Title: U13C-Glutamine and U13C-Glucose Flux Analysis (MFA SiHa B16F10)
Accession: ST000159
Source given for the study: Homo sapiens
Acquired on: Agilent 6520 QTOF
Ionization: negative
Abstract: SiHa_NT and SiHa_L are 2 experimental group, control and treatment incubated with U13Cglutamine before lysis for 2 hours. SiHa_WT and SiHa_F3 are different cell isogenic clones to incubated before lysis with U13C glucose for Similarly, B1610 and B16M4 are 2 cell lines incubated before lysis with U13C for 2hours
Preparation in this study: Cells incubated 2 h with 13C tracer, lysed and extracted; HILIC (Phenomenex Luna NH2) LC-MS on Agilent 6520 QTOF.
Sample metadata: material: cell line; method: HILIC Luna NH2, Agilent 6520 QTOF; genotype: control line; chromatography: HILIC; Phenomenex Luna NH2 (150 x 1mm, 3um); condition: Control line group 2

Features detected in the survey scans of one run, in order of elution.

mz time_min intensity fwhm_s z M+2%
157.021 13.45 3.5e3 21 - -
259.977 13.45 2.2e3 22 - -
154.059 13.45 2.1e3 31 - -
155.014 13.45 1.7e3 17 - -
471.905 13.45 1.5e3 16 - -
213.084 13.45 1.0e3 22 - -
136.043 13.47 2.8e3 15 - -
301.058 13.48 1.3e3 15 - -
450.985 13.48 1.3e3 9 - -
490.950 13.48 1.1e3 8 - -
288.001 13.50 1.5e3 17 - -
527.917 13.50 1.4e3 23 - -
420.949 13.50 1.2e3 25 - -
213.035 13.50 1.1e3 20 - -
406.161 13.50 1.0e3 8 - -
192.069 13.50 1.0e3 63 - -
277.002 13.52 3.0e3 19 - -
362.056 13.52 1.5e3 17 - -
238.956 13.52 1.4e3 26 - -
289.065 13.52 1.2e3 51 - -
304.071 13.52 1.1e3 9 - -
355.994 13.52 1.1e3 12 - -
317.997 13.53 1.7e3 24 - -
283.264 13.53 1.6e3 44 - -
212.031 13.53 1.6e3 16 - -
337.063 13.53 1.3e3 11 - -
489.934 13.53 1.2e3 26 - -
507.006 13.53 1.2e3 11 - -
252.037 13.55 2.8e3 18 - -
317.088 13.55 2.2e3 16 - -
131.045 13.55 1.9e3 18 - -
340.075 13.55 1.2e3 13 - -
510.014 13.55 1.1e3 12 1 -
342.076 13.55 1.1e3 16 - -
360.044 13.55 1.0e3 11 - -
130.042 13.57 2.6e3 18 - -
319.093 13.57 2.0e3 9 - -
363.056 13.57 1.9e3 13 - -
341.076 13.57 1.7e3 8 - -
279.009 13.57 1.7e3 21 - -
380.958 13.57 1.5e3 19 - -
290.020 13.57 1.5e3 6 - -
195.083 13.57 1.5e3 8 - -
228.048 13.57 1.4e3 13 - -
467.011 13.57 1.3e3 14 - -
307.979 13.57 1.1e3 19 - -
468.020 13.57 1.0e3 16 - -
572.979 13.57 1.0e3 14 - -
421.954 13.58 2.8e3 21 - -
359.043 13.58 2.1e3 13 - -
285.997 13.58 2.0e3 21 - -
316.994 13.58 1.8e3 24 - -
383.968 13.58 1.8e3 22 - -
318.089 13.58 1.8e3 9 - -
364.061 13.58 1.6e3 13 - -
384.976 13.58 1.2e3 24 - -
465.003 13.58 1.1e3 14 - -
504.999 13.58 1.0e3 15 - -
322.102 13.58 1.0e3 9 - -
485.919 13.60 3.3e3 23 1 -
278.005 13.60 2.3e3 23 - -
361.048 13.60 2.0e3 15 - -
339.070 13.60 1.9e3 4 - -
253.039 13.60 1.7e3 11 - -
315.080 13.60 1.7e3 13 - -
422.962 13.60 1.5e3 20 - -
591.883 13.60 1.5e3 25 1 -
320.097 13.60 1.4e3 12 - -
129.040 13.60 1.4e3 13 - -
469.022 13.60 1.4e3 12 - -
401.041 13.60 1.3e3 18 - -
382.969 13.62 2.3e3 20 - -
174.058 13.62 1.4e3 75 - -
403.048 13.62 1.4e3 12 - -
319.003 13.62 1.3e3 15 - -
509.013 13.62 1.0e3 15 - -
255.042 13.62 1.0e3 13 - -
211.029 13.63 1.5e3 13 - -
254.044 13.63 1.4e3 18 - -
209.023 13.63 1.3e3 19 - -
192.071 13.63 1.3e3 14 - -
487.926 13.65 2.4e3 24 - -
488.937 13.65 1.5e3 30 - -
705.991 13.67 3.3e3 9 - -
880.023 13.67 2.8e3 4 - -
982.999 13.67 2.8e3 9 1 -
1001.919 13.67 2.2e3 25 1 -
999.921 13.67 2.0e3 14 - -
525.912 13.67 1.9e3 26 - -
1030.008 13.67 1.5e3 5 - -
593.889 13.68 1.0e3 16 - -
423.963 13.70 1.5e3 26 - -
158.949 13.72 1.1e3 8 - -
310.931 13.73 2.3e3 8 - -
195.084 13.73 1.4e3 19 - -
285.097 13.73 1.3e3 7 - -
130.086 13.73 1.2e3 16 - -
291.055 13.75 2.3e3 7 - -
416.888 13.75 1.1e3 11 - -
189.943 13.77 1.1e3 39 - -
